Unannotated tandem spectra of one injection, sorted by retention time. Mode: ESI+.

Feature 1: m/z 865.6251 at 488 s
strong (>30%): 865.625
weak (<5%): 861.670 862.676

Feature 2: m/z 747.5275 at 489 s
strong (>30%): 747.524
medium (5-30%): 117.089 186.123 215.145 244.165 273.186 302.208 389.248 447.292 505.336 563.377 689.519
weak (<5%): 621.417 679.462

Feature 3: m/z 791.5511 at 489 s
strong (>30%): 791.551
medium (5-30%): 733.546
weak (<5%): 734.547 735.546 787.601 788.591 789.569

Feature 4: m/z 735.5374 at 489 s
strong (>30%): 87.041 108.084 115.073 117.089 137.105 166.127 175.132 204.154 233.174 262.198 291.215
medium (5-30%): 99.078 157.121 195.146

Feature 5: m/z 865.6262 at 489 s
strong (>30%): 865.626
weak (<5%): 861.672 862.673

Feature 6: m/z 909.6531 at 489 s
strong (>30%): 909.653
weak (<5%): 905.700 906.700

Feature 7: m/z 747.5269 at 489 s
strong (>30%): 747.525
medium (5-30%): 117.089 186.123 215.144 244.165 273.186 447.293 505.334 563.375 689.518
weak (<5%): 175.130 331.223 389.253 621.419

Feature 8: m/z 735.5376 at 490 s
strong (>30%): 87.042 99.078 108.084 115.073 117.089 137.105 175.133 204.153 233.175 262.195 291.216
medium (5-30%): 101.094 157.121 166.127

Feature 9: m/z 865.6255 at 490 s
strong (>30%): 865.625
weak (<5%): 861.675 862.677

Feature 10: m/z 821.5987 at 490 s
strong (>30%): 821.599
weak (<5%): 817.650

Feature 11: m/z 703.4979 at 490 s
strong (>30%): 703.498
medium (5-30%): 645.493
weak (<5%): 646.496 647.499

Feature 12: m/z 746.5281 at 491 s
strong (>30%): 99.078 115.074 117.089 175.132 186.124 215.145 244.165 273.187 302.207 389.252 447.294 505.333 563.376 621.418

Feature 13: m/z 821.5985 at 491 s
strong (>30%): 821.599
weak (<5%): 817.648 818.648

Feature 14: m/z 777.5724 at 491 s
strong (>30%): 777.571
weak (<5%): 773.614

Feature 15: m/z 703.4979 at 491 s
strong (>30%): 703.498
medium (5-30%): 645.493
weak (<5%): 175.130 646.499 701.490 701.519

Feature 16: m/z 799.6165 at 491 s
strong (>30%): 89.057 133.084 177.110 799.617
medium (5-30%): 117.088 186.125 221.138 244.169 266.177 273.188 309.194 341.344 385.366 547.331

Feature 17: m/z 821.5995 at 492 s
strong (>30%): 821.598
weak (<5%): 99.079 117.089 175.132 273.188 651.425 817.643 819.583

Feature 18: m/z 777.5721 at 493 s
strong (>30%): 777.572
weak (<5%): 773.620

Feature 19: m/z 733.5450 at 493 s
strong (>30%): 733.545
weak (<5%): 108.084 117.088 137.104 175.132 204.154 233.175

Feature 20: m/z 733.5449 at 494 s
strong (>30%): 733.545
weak (<5%): 175.133 233.174

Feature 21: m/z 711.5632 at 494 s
strong (>30%): 89.057 133.085 177.110 711.562
medium (5-30%): 85.098 117.089 221.137 265.163 297.313 309.190 341.341 353.213 385.367 459.279

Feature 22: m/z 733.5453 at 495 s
strong (>30%): 733.545
weak (<5%): 117.090

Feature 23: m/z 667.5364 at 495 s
strong (>30%): 89.057 133.085 177.111 667.537
medium (5-30%): 85.098 117.088 134.086 178.113 221.137 265.163 341.341 353.223 385.369 415.253

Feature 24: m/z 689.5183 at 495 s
strong (>30%): 689.518

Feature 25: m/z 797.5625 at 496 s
strong (>30%): 115.074 117.089 175.132 186.122 215.145 233.175 244.166 273.186 331.229 389.252 447.293 491.317 505.332 621.418

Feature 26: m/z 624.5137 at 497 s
strong (>30%): 622.029
medium (5-30%): 89.057 133.084 540.004 624.511
weak (<5%): 177.112 477.990

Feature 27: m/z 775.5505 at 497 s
strong (>30%): 117.089 175.132 186.123 215.146 244.166 273.186 302.206 331.225 389.252 447.295 505.336 563.378 621.421 679.459

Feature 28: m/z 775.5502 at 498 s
strong (>30%): 117.089 175.132 186.123 215.144 233.175 244.165 273.186 302.206 389.252 447.291 505.336 563.376 621.420 679.459

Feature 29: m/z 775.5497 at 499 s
strong (>30%): 117.089 157.120 175.132 186.124 215.145 244.166 273.186 302.207 389.253 447.294 505.337 563.379 621.417 679.462

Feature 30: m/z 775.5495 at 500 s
strong (>30%): 117.089 175.132 186.124 215.145 244.166 273.185 302.206 389.252 447.292 505.333 563.378 621.418 679.461 737.504

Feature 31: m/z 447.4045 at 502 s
strong (>30%): 89.057 133.084 195.122 447.404
medium (5-30%): 85.099 177.109 196.126
weak (<5%): 97.101 107.068 111.114 113.133 151.095 297.312 341.344

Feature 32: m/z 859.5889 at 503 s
strong (>30%): 429.373 859.589
medium (5-30%): 430.376 857.616
weak (<5%): 117.088 175.132 204.153 411.359 431.378 621.415 857.107

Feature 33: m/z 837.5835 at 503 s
strong (>30%): 837.575
medium (5-30%): 117.089 175.131 233.175 291.215 835.607
weak (<5%): 87.042 99.079 115.072 157.120 166.127 204.153 262.194 835.098

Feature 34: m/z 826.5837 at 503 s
strong (>30%): 117.089 175.133 186.123 215.144 233.175 244.164 273.186 302.208 389.252 447.289 505.335 563.375 621.421 679.461

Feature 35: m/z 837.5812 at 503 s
strong (>30%): 837.575
medium (5-30%): 117.089 835.604
weak (<5%): 101.094 108.085 115.075 166.129 175.131 190.138 204.154 233.175 262.196 291.214 835.100

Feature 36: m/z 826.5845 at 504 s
strong (>30%): 99.079 101.093 117.089 175.131 186.122 215.145 244.165 266.178 273.187 302.207 447.290 505.334 563.378 679.462

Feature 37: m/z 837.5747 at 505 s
strong (>30%): 837.574
medium (5-30%): 835.098 835.596
weak (<5%): 99.078 101.093 115.072 117.088 137.106 157.119 175.131 197.145 233.174 291.217 834.587

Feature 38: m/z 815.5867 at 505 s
strong (>30%): 99.078 108.083 115.074 117.088 157.122 175.133 233.174 291.215
medium (5-30%): 87.042 137.105 204.154 226.167 255.187 262.197

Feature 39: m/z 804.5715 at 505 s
strong (>30%): 99.079 117.088 175.132 186.123 215.145 233.174 244.166 273.185 331.222 447.296 505.332 563.376 621.419 737.498

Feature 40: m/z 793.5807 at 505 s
strong (>30%): 87.042 117.090 137.105 166.127 175.131 204.155 233.175 262.196 291.216 791.587
medium (5-30%): 101.094 108.084 115.074 157.121

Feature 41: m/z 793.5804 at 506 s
strong (>30%): 99.078 108.084 115.073 117.089 137.106 166.126 175.132 204.154 233.173 262.196 291.217
medium (5-30%): 101.094 157.121 349.261

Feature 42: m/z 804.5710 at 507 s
strong (>30%): 101.093 117.089 175.131 186.123 215.145 244.164 273.185 302.206 331.228 447.297 505.334 563.380 621.420 737.504

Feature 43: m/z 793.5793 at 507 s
strong (>30%): 99.078 108.084 117.090 166.128 175.132 195.149 204.152 233.175 262.195 291.217
medium (5-30%): 101.094 115.072 137.106 349.259

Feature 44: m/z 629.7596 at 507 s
strong (>30%): 629.754
medium (5-30%): 87.042 99.077 108.084 117.088 137.104 166.125 175.132 186.125 204.155 215.143 233.175 447.295
weak (<5%): 133.085

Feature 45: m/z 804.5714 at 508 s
strong (>30%): 101.094 117.090 175.132 186.123 215.144 233.174 244.165 273.186 302.207 331.229 447.294 505.335 563.375 621.419

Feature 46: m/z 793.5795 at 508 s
strong (>30%): 99.078 108.084 115.073 117.089 175.132 204.154 233.174 262.196 291.217
medium (5-30%): 87.042 101.094 137.104 157.121 166.127

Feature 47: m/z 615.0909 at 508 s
strong (>30%): 87.041 108.083 115.073 117.088 137.105 166.126 175.132 215.151 233.172 389.254 391.229 411.363 611.926 613.462

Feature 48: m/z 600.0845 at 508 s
strong (>30%): 108.085 117.090 137.105 166.128 175.132 215.147 233.174
medium (5-30%): 81.030 87.042 99.079 115.071 389.249 463.288 598.398

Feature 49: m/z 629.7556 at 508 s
strong (>30%): 629.753
medium (5-30%): 99.078 108.082 117.091 137.105 166.127 175.132 273.184
weak (<5%): 87.043 233.179 244.166 291.215 447.292 627.478

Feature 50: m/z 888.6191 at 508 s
strong (>30%): 888.611
medium (5-30%): 117.089 175.132 233.174 291.216 886.632
weak (<5%): 99.076 108.083 157.120 253.189 262.198 815.554 816.055 886.134

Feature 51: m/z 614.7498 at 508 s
strong (>30%): 614.742
medium (5-30%): 108.084 117.091 137.103 166.126 175.133 186.124 195.149 215.148 233.174 447.294 505.340
weak (<5%): 411.359 611.425

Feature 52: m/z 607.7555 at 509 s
strong (>30%): 87.042 89.056 99.078 108.084 115.074 117.089 175.133 186.126 215.144 233.176 445.277
medium (5-30%): 137.104 157.119 380.241

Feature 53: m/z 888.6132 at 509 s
strong (>30%): 888.611
medium (5-30%): 117.089 175.134 233.174 886.132 886.633
weak (<5%): 99.078 101.094 108.084 115.074 157.123 262.196 291.215 815.561

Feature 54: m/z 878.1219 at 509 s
strong (>30%): 101.094 117.090 175.133 186.122 230.146 233.173 237.159 273.183 302.209 447.289 563.375 679.459 874.085 874.590

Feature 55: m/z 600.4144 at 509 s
strong (>30%): 99.078 108.085 115.073 117.087 137.105 175.132 389.247 447.298
medium (5-30%): 81.028 87.041 157.122 168.126 233.173 503.320

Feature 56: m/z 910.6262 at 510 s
strong (>30%): 910.624
medium (5-30%): 908.147 908.652
weak (<5%): 99.077 101.093 115.073 117.087 159.139 175.133 233.172 259.169 753.486 907.671 909.073

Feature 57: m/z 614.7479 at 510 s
strong (>30%): 614.744
medium (5-30%): 99.078 108.085 117.090 137.105 175.133 215.147 233.174 391.228 423.359 447.289
weak (<5%): 115.074 166.126 186.123

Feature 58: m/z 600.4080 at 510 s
strong (>30%): 600.402
medium (5-30%): 99.082 108.084 115.073 117.088 137.106 175.130 186.125 195.146 195.803 215.146 233.174 505.337
weak (<5%): 166.128

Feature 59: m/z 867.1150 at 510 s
strong (>30%): 115.073 117.089 166.131 175.132 233.174 291.215 865.589
medium (5-30%): 101.094 137.104 157.120 204.153 262.194 320.236 864.620

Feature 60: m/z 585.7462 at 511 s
strong (>30%): 81.029 87.041 108.082 115.072 117.089 157.103 166.126 175.132 215.152 447.288
medium (5-30%): 186.126 195.801 361.222 389.242
